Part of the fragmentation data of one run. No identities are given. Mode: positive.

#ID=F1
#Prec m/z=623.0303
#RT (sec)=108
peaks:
540.005 / 96
474.044 / 77
363.072 / 74
354.397 / 75
311.946 / 95
249.056 / 81
245.945 / 75
199.074 / 73
188.016 / 100
149.845 / 71

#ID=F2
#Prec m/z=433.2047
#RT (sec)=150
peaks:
216.040 / 9
205.098 / 22
203.100 / 20
188.069 / 100
146.060 / 36
145.022 / 9
144.079 / 23
136.071 / 21
132.084 / 10
84.085 / 9

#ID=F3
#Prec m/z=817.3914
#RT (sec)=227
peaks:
817.389 / 51
815.458 / 36
809.487 / 29
808.486 / 29
728.212 / 46
727.217 / 100
629.252 / 47
607.313 / 30
550.292 / 30
244.128 / 55

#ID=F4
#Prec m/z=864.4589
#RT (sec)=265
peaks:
707.380 / 27
657.342 / 34
656.322 / 24
638.333 / 21
461.242 / 30
342.191 / 26
245.133 / 31
244.128 / 100
230.117 / 41
229.155 / 36

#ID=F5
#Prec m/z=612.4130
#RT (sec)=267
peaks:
584.385 / 30
583.379 / 52
344.213 / 100
298.238 / 32
287.178 / 58
245.135 / 31
228.130 / 23
227.124 / 45
199.162 / 88
171.167 / 26

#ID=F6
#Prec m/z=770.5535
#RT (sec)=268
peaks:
573.394 / 14
572.395 / 12
474.325 / 25
473.320 / 100
360.230 / 8
199.166 / 9
197.148 / 8
126.066 / 9
120.091 / 11
116.084 / 8

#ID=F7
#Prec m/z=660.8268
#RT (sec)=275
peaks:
609.322 / 25
562.225 / 32
472.195 / 25
395.228 / 30
345.161 / 46
344.152 / 100
342.149 / 35
245.092 / 64
229.112 / 25
227.082 / 48

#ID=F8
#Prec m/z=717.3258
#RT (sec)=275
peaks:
638.295 / 24
584.285 / 22
583.273 / 71
509.238 / 36
508.235 / 49
409.176 / 20
295.354 / 21
245.092 / 100
227.082 / 25
200.123 / 27

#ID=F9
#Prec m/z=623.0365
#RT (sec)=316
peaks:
540.000 / 100
533.632 / 67
483.124 / 81
455.988 / 87
349.154 / 71
313.021 / 74
249.166 / 76
158.941 / 67
151.005 / 71
106.051 / 82

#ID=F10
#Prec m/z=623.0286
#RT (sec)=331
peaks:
623.034 / 100
491.978 / 38
478.971 / 37
477.986 / 53
411.985 / 38
360.973 / 45
341.093 / 35
191.956 / 41
140.079 / 38
131.001 / 44

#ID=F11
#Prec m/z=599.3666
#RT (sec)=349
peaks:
589.510 / 15
324.993 / 15
301.111 / 20
299.259 / 100
151.010 / 15
133.065 / 21
129.105 / 16
128.107 / 15
110.982 / 17
103.079 / 16

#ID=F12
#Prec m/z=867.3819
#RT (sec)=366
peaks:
627.126 / 4
625.082 / 4
535.894 / 4
456.194 / 6
455.169 / 20
454.169 / 37
453.167 / 100
437.192 / 6
292.237 / 4
246.140 / 5

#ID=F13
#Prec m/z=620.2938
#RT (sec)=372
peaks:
573.004 / 35
507.213 / 33
438.181 / 55
437.186 / 59
377.944 / 34
364.896 / 31
327.023 / 31
325.272 / 100
171.105 / 33
109.032 / 31

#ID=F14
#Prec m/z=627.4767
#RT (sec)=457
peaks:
624.034 / 8
359.199 / 9
349.184 / 8
342.905 / 9
332.016 / 11
326.234 / 35
325.280 / 8
325.236 / 100
252.952 / 9
160.149 / 8

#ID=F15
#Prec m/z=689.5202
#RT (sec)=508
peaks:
360.763 / 10
360.250 / 12
359.745 / 29
359.241 / 46
356.273 / 44
355.272 / 54
354.268 / 100
353.264 / 67
313.271 / 24
239.234 / 19

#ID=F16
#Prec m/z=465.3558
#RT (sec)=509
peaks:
465.355 / 100
419.183 / 8
368.355 / 13
353.229 / 11
311.290 / 26
155.031 / 9
148.975 / 7
136.068 / 8
135.001 / 7
102.096 / 16

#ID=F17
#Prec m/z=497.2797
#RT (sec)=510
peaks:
497.278 / 100
495.289 / 19
441.220 / 13
387.160 / 12
386.145 / 12
369.201 / 12
323.069 / 17
212.238 / 12
165.049 / 12
137.060 / 12

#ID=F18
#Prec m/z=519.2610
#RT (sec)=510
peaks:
519.260 / 100
516.359 / 27
363.170 / 30
341.226 / 11
307.104 / 16
213.108 / 12
205.042 / 13
191.079 / 11
89.060 / 15
87.046 / 14

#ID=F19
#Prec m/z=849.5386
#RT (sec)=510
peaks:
763.671 / 8
523.333 / 7
521.276 / 17
520.265 / 37
519.262 / 100
510.983 / 8
465.354 / 11
384.291 / 7
373.264 / 7
254.247 / 7

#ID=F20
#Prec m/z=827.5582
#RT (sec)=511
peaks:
499.281 / 22
498.279 / 34
497.281 / 100
479.379 / 12
472.367 / 13
441.216 / 17
355.270 / 12
354.267 / 14
353.265 / 24
187.153 / 14

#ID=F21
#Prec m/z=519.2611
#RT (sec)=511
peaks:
519.260 / 100
517.368 / 10
516.355 / 12
482.173 / 9
468.107 / 9
307.119 / 10
257.025 / 9
202.104 / 10
196.185 / 10
191.106 / 11

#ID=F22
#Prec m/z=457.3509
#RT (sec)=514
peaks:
457.350 / 100
414.252 / 13
396.977 / 7
371.167 / 16
343.215 / 10
302.138 / 10
295.225 / 12
273.148 / 9
179.179 / 10
113.058 / 14

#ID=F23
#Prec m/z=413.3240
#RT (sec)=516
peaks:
413.323 / 100
410.477 / 14
378.301 / 9
357.145 / 7
307.204 / 9
295.202 / 8
241.044 / 9
214.261 / 9
155.088 / 8
130.054 / 7

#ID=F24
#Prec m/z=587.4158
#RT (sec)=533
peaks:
587.416 / 100
530.342 / 18
477.227 / 13
470.322 / 13
421.257 / 32
375.885 / 13
293.139 / 14
243.097 / 12
237.119 / 13
216.148 / 13

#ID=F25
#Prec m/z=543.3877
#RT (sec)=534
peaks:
543.388 / 100
541.372 / 20
540.345 / 16
311.877 / 18
299.129 / 13
225.047 / 14
165.202 / 14
161.129 / 13
159.117 / 13
101.061 / 19

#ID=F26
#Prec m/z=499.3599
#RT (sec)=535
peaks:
499.358 / 100
497.267 / 12
346.779 / 11
335.223 / 30
292.183 / 11
276.821 / 12
263.145 / 12
184.986 / 11
158.962 / 11
137.137 / 11

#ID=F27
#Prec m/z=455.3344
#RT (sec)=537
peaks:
455.335 / 100
301.112 / 8
257.159 / 7
207.136 / 9
184.889 / 12
176.060 / 8
153.126 / 8
139.085 / 7
133.102 / 8
83.087 / 8

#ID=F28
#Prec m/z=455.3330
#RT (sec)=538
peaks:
455.334 / 100
453.330 / 14
453.246 / 10
347.188 / 8
283.252 / 13
239.155 / 10
169.075 / 9
164.913 / 9
140.068 / 10
107.083 / 10

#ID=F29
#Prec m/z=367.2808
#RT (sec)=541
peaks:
332.103 / 45
325.324 / 87
324.324 / 100
324.145 / 43
269.099 / 48
203.097 / 34
191.065 / 36
184.886 / 49
183.184 / 44
177.128 / 43

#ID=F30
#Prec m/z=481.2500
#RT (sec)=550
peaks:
481.247 / 100
425.181 / 24
403.210 / 9
313.127 / 11
297.196 / 9
275.079 / 14
183.974 / 10
183.063 / 10
147.096 / 10
88.072 / 12

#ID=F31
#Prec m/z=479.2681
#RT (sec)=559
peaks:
479.265 / 100
443.300 / 11
431.290 / 11
350.299 / 10
293.121 / 13
291.140 / 13
290.008 / 12
242.152 / 10
163.126 / 13
142.944 / 12

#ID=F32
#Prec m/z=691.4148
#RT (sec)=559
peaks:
691.414 / 100
455.284 / 9
415.311 / 9
381.294 / 13
280.137 / 9
259.238 / 10
191.028 / 9
186.128 / 9
113.132 / 9
84.079 / 9

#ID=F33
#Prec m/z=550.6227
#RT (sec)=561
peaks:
550.622 / 100
511.297 / 18
491.333 / 34
311.320 / 19
310.119 / 19
293.154 / 19
245.140 / 16
242.285 / 19
130.107 / 17
99.082 / 17

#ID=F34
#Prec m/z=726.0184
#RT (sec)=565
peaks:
723.430 / 26
687.432 / 42
686.438 / 50
685.434 / 100
547.652 / 15
429.283 / 13
233.176 / 16
215.146 / 22
186.133 / 24
97.067 / 15

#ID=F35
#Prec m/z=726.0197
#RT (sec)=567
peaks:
687.445 / 20
686.443 / 80
685.523 / 20
685.434 / 100
664.460 / 22
317.710 / 18
215.138 / 42
186.123 / 30
175.131 / 48
117.092 / 35

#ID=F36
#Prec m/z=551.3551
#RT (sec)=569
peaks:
551.355 / 92
549.333 / 31
492.338 / 28
491.330 / 29
439.223 / 37
379.207 / 32
185.082 / 100
168.072 / 18
167.070 / 43
139.074 / 54

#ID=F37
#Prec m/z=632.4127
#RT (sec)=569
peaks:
632.411 / 100
573.388 / 25
572.391 / 46
486.380 / 17
308.152 / 34
294.201 / 17
290.133 / 23
286.232 / 19
266.135 / 24
248.175 / 17

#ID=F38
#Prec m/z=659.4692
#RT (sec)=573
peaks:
659.466 / 100
598.907 / 11
495.258 / 24
428.311 / 13
409.282 / 12
372.887 / 11
311.304 / 11
133.087 / 11
115.075 / 11
109.067 / 11

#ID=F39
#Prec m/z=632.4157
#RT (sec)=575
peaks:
632.417 / 100
630.481 / 16
630.448 / 21
630.400 / 17
516.327 / 19
515.329 / 16
373.100 / 19
372.103 / 26
360.034 / 15
117.095 / 15

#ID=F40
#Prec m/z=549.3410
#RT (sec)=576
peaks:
549.334 / 100
547.377 / 49
546.372 / 82
442.332 / 36
439.231 / 44
403.214 / 35
377.191 / 43
183.065 / 86
160.107 / 33
85.030 / 38

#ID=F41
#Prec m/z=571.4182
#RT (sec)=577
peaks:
571.417 / 100
569.413 / 9
415.235 / 11
317.242 / 9
312.884 / 9
193.197 / 11
181.062 / 9
177.114 / 9
133.070 / 11
118.082 / 10

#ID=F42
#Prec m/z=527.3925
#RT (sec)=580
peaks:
527.390 / 100
525.287 / 12
508.464 / 8
422.424 / 7
317.097 / 8
239.134 / 7
184.886 / 11
135.084 / 8
133.086 / 8
132.104 / 8

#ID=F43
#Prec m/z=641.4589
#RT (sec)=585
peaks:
641.452 / 60
639.409 / 30
478.318 / 16
477.319 / 100
298.167 / 36
283.262 / 20
280.154 / 68
278.137 / 18
227.127 / 16
141.163 / 16

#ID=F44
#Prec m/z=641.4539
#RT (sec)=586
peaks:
641.449 / 79
639.406 / 17
478.322 / 21
477.318 / 100
388.247 / 17
336.196 / 17
335.190 / 16
305.172 / 16
283.262 / 23
271.179 / 15

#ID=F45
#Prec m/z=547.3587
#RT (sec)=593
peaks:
545.368 / 20
458.399 / 13
414.272 / 18
413.263 / 58
301.142 / 22
247.215 / 14
189.012 / 18
182.120 / 10
158.086 / 22
157.084 / 100

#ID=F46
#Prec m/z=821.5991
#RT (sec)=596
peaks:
821.601 / 100
631.327 / 14
479.305 / 14
423.753 / 15
344.184 / 18
341.226 / 17
279.829 / 14
255.155 / 13
200.128 / 17
177.104 / 15

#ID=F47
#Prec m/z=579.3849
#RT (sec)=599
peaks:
579.386 / 100
577.366 / 29
467.797 / 11
467.261 / 13
442.217 / 11
347.189 / 13
253.097 / 11
184.894 / 13
117.095 / 12
91.058 / 12

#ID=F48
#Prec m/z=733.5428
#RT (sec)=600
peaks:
733.538 / 100
681.982 / 12
583.377 / 14
238.010 / 13
231.156 / 14
190.899 / 14
133.086 / 18
108.090 / 12
107.964 / 12
99.080 / 14

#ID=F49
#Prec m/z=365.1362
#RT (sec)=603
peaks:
345.321 / 53
317.214 / 51
306.118 / 57
287.769 / 68
256.260 / 47
184.171 / 55
183.188 / 100
145.066 / 52
140.960 / 47
93.072 / 58

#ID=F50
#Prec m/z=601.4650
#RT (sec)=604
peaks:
601.463 / 100
556.560 / 9
485.264 / 10
415.215 / 9
402.342 / 9
269.873 / 10
205.113 / 9
138.126 / 9
133.084 / 9
91.056 / 13

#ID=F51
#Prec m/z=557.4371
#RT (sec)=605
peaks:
557.439 / 100
555.442 / 5
554.779 / 6
554.371 / 5
517.414 / 5
220.985 / 5
151.154 / 5
99.049 / 5
95.015 / 7
88.048 / 6

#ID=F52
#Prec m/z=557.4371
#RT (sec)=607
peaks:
557.439 / 100
555.739 / 7
555.356 / 6
457.273 / 9
345.162 / 6
283.264 / 7
281.263 / 7
203.145 / 6
167.088 / 6
85.109 / 7

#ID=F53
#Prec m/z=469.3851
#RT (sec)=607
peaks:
469.386 / 100
466.533 / 5
329.110 / 4
316.789 / 5
311.100 / 4
303.279 / 4
198.965 / 5
171.115 / 4
128.140 / 4
116.052 / 5

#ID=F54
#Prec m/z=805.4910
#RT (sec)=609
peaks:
676.351 / 26
675.355 / 27
581.233 / 25
564.229 / 32
528.301 / 46
527.302 / 76
472.242 / 55
471.237 / 86
416.179 / 35
415.176 / 100

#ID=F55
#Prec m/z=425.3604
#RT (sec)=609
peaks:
425.360 / 100
381.269 / 7
371.791 / 6
364.210 / 6
358.669 / 6
324.317 / 9
245.048 / 7
187.989 / 6
173.140 / 7
107.084 / 8

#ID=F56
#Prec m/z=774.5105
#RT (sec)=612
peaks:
774.509 / 100
771.506 / 20
770.999 / 12
718.481 / 11
715.512 / 12
620.424 / 12
477.169 / 12
363.208 / 11
334.165 / 23
296.993 / 11

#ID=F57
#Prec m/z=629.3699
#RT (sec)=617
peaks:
629.374 / 100
567.482 / 11
516.361 / 17
443.325 / 14
404.249 / 14
263.122 / 11
225.076 / 11
184.894 / 14
165.089 / 12
112.050 / 11

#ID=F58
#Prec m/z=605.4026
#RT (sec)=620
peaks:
605.402 / 100
603.440 / 94
603.404 / 49
602.439 / 61
494.335 / 20
493.266 / 32
490.315 / 28
377.196 / 19
225.078 / 23
207.065 / 27

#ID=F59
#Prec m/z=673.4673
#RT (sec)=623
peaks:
669.950 / 54
611.481 / 71
610.463 / 76
453.288 / 50
291.213 / 58
233.180 / 56
215.161 / 84
177.115 / 100
157.123 / 85
99.080 / 74

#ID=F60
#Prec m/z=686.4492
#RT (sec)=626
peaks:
686.447 / 100
684.496 / 34
684.434 / 33
683.499 / 69
683.431 / 41
525.544 / 28
286.212 / 26
203.139 / 35
186.125 / 27
87.047 / 51

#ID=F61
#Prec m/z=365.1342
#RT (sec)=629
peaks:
352.387 / 36
350.326 / 75
349.307 / 68
330.312 / 60
305.075 / 45
284.292 / 100
184.168 / 44
167.142 / 85
140.899 / 71
109.103 / 80

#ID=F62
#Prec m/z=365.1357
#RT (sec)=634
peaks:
363.247 / 100
363.168 / 64
349.319 / 65
284.296 / 99
243.119 / 70
209.073 / 90
200.201 / 87
156.174 / 85
137.179 / 99
114.090 / 62

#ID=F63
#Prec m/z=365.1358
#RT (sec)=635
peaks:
349.308 / 71
347.164 / 80
307.246 / 85
284.287 / 86
241.204 / 75
213.028 / 76
198.988 / 73
184.888 / 79
183.183 / 100
116.071 / 73

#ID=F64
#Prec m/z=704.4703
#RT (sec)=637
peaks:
704.464 / 69
702.508 / 64
701.498 / 100
623.380 / 21
298.953 / 20
292.217 / 20
290.723 / 20
215.147 / 21
175.132 / 29
157.120 / 21

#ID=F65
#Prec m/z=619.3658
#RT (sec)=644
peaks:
619.363 / 100
617.435 / 45
617.377 / 21
576.349 / 16
574.374 / 25
560.524 / 18
559.512 / 20
311.289 / 15
309.332 / 20
242.084 / 17

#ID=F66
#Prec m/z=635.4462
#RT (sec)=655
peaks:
635.449 / 100
633.431 / 31
523.318 / 6
521.302 / 11
429.292 / 6
412.360 / 6
347.174 / 6
310.316 / 6
181.086 / 7
177.167 / 6

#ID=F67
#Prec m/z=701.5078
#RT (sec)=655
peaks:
701.509 / 100
699.536 / 31
699.461 / 48
698.955 / 31
698.560 / 31
698.462 / 39
654.420 / 31
505.335 / 33
487.322 / 55
438.275 / 31

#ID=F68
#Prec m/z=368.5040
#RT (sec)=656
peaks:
349.399 / 38
325.402 / 100
325.229 / 47
324.396 / 80
266.139 / 35
259.813 / 32
205.152 / 28
184.216 / 43
183.227 / 39
107.092 / 37

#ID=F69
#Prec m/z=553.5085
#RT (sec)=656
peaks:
553.511 / 22
551.748 / 88
551.473 / 29
550.865 / 14
550.748 / 92
314.253 / 19
313.249 / 100
312.243 / 19
248.988 / 13
237.206 / 15

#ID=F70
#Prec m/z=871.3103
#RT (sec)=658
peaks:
291.284 / 73
273.243 / 90
255.215 / 92
233.222 / 90
229.191 / 49
215.190 / 93
186.167 / 100
175.169 / 87
163.138 / 47
81.052 / 49

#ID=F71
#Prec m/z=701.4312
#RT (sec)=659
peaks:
701.432 / 100
699.483 / 4
698.957 / 4
698.496 / 5
698.438 / 5
331.727 / 3
203.134 / 3
200.115 / 3
135.008 / 3
131.037 / 3

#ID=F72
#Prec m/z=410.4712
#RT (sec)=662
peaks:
410.469 / 100
362.207 / 14
343.143 / 11
240.934 / 12
214.251 / 11
193.078 / 12
184.183 / 13
174.134 / 13
158.961 / 11
93.072 / 12

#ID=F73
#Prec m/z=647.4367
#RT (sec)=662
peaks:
647.437 / 100
645.498 / 26
644.514 / 24
643.494 / 16
561.323 / 15
518.346 / 17
322.160 / 14
304.153 / 15
276.161 / 14
175.127 / 14

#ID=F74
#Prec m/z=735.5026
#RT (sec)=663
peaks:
735.503 / 100
733.917 / 11
733.543 / 14
733.487 / 32
732.528 / 11
731.530 / 23
623.382 / 12
386.996 / 10
267.852 / 11
239.094 / 17

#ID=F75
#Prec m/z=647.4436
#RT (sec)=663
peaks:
647.449 / 100
645.502 / 19
603.319 / 15
475.310 / 22
409.866 / 15
390.237 / 18
387.167 / 14
378.240 / 16
322.165 / 21
304.156 / 26

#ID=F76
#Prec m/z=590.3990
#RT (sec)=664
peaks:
588.893 / 14
588.553 / 41
588.492 / 15
588.399 / 16
587.547 / 100
554.354 / 14
273.184 / 21
216.157 / 14
133.089 / 13
132.100 / 13

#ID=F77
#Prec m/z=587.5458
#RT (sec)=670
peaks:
587.548 / 100
585.551 / 13
585.472 / 14
585.404 / 17
554.876 / 14
457.212 / 13
401.209 / 12
320.853 / 13
318.844 / 12
186.123 / 12

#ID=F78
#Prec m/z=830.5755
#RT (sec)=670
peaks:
830.571 / 100
828.554 / 24
770.555 / 18
337.179 / 12
334.203 / 13
235.175 / 14
226.947 / 13
200.113 / 13
175.138 / 13
115.084 / 15

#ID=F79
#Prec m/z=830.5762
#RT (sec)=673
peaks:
830.575 / 100
828.560 / 19
770.941 / 14
770.562 / 30
550.285 / 13
353.184 / 13
334.223 / 14
172.105 / 14
99.081 / 13
87.042 / 23

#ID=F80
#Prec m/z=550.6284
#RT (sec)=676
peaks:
550.633 / 100
548.321 / 14
524.731 / 8
503.314 / 8
492.182 / 11
286.314 / 8
266.981 / 8
191.032 / 8
128.952 / 9
109.101 / 8

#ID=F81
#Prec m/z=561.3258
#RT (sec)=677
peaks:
561.324 / 70
559.608 / 14
559.515 / 100
559.382 / 37
515.319 / 19
356.230 / 11
282.280 / 18
244.833 / 10
188.903 / 10
122.995 / 10

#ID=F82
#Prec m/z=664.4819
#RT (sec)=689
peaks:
664.491 / 23
662.471 / 95
661.682 / 14
661.471 / 100
457.330 / 14
431.286 / 15
218.932 / 14
200.126 / 14
108.084 / 16
87.048 / 16

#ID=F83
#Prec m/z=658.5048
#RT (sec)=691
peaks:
658.506 / 100
656.482 / 11
601.443 / 4
547.390 / 8
546.380 / 23
544.357 / 5
435.260 / 5
434.259 / 10
227.083 / 4
225.075 / 7

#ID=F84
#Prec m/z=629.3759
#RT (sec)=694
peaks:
629.376 / 100
627.452 / 12
547.009 / 12
523.040 / 12
494.011 / 14
244.837 / 11
242.296 / 12
175.029 / 12
139.039 / 12
107.964 / 12

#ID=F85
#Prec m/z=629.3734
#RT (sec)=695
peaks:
629.372 / 100
627.526 / 4
627.408 / 4
608.397 / 5
488.335 / 5
406.091 / 4
235.099 / 4
181.952 / 5
137.102 / 5
101.914 / 4

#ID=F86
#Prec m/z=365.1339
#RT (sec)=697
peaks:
320.325 / 44
280.007 / 70
277.176 / 45
232.211 / 52
186.893 / 74
184.888 / 47
184.167 / 100
158.958 / 52
138.069 / 59
61.954 / 51

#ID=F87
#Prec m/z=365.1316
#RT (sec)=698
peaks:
349.312 / 100
305.163 / 75
277.176 / 61
252.076 / 66
233.072 / 79
184.882 / 62
183.188 / 57
170.810 / 58
123.917 / 65
105.034 / 92

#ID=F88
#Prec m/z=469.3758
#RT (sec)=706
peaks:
467.534 / 87
467.500 / 97
467.311 / 79
466.540 / 90
385.814 / 87
301.146 / 76
227.195 / 81
199.964 / 78
128.140 / 90
102.056 / 100

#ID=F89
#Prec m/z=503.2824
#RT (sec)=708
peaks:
503.283 / 100
501.377 / 12
486.947 / 16
458.289 / 13
457.271 / 29
438.234 / 13
412.251 / 12
399.243 / 14
183.050 / 12
173.084 / 14

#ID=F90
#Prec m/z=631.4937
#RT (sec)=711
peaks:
586.505 / 21
586.433 / 34
531.377 / 27
530.374 / 100
476.335 / 28
475.311 / 24
474.312 / 62
465.315 / 16
324.979 / 15
252.209 / 17

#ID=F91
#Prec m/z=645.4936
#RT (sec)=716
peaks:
643.393 / 25
608.414 / 100
394.238 / 15
389.260 / 15
244.166 / 16
226.949 / 23
183.014 / 15
181.950 / 16
157.099 / 18
117.092 / 17

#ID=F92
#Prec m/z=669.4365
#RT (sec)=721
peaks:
669.439 / 100
667.662 / 10
667.547 / 18
646.411 / 8
375.232 / 8
316.994 / 9
233.902 / 9
152.033 / 8
107.964 / 9
107.046 / 8

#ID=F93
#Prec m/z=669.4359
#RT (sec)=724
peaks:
669.439 / 100
666.630 / 21
666.493 / 13
466.226 / 15
312.808 / 13
267.052 / 13
235.154 / 17
157.130 / 14
87.046 / 22
86.097 / 14

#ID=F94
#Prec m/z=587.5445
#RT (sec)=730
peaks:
587.547 / 100
585.524 / 29
568.488 / 17
529.431 / 19
255.991 / 17
234.150 / 24
175.031 / 19
134.997 / 17
132.986 / 17
109.099 / 19

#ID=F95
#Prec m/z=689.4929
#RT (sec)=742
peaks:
689.494 / 100
686.443 / 18
579.400 / 19
578.369 / 28
577.372 / 25
465.248 / 16
242.308 / 16
184.888 / 18
131.034 / 22
107.968 / 16

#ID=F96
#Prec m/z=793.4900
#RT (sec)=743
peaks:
793.485 / 100
791.580 / 16
557.482 / 14
336.256 / 16
335.141 / 16
313.197 / 20
226.956 / 17
177.172 / 17
118.084 / 14
117.089 / 13

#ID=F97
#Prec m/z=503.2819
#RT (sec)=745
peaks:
503.282 / 100
458.287 / 17
457.283 / 34
291.109 / 16
272.973 / 17
181.959 / 17
177.051 / 17
163.035 / 19
162.013 / 17
90.974 / 19

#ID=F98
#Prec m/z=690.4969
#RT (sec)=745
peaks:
690.498 / 100
645.515 / 25
579.386 / 26
577.372 / 58
451.006 / 23
312.306 / 22
262.945 / 29
203.128 / 23
162.112 / 23
86.102 / 24

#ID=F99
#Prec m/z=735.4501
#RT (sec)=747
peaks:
735.452 / 100
733.538 / 20
692.423 / 16
670.496 / 16
466.968 / 16
375.148 / 18
322.700 / 18
226.955 / 24
117.090 / 17
105.038 / 17

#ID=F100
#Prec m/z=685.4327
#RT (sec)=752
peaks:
685.438 / 100
683.425 / 55
311.283 / 18
295.109 / 16
268.268 / 17
249.050 / 17
241.070 / 23
197.077 / 27
148.035 / 18
117.091 / 18

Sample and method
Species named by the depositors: Homo sapiens
Instrument: maXis
Preparation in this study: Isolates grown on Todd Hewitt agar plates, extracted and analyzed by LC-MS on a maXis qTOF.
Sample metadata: medium: Todd Hewitt agar; material: clinical isolate from cystic fibrosis patient
Study: CF Strains Todd Hewitt Agar
Keywords: Cystic fibrosis, bacterial isolates
MassIVE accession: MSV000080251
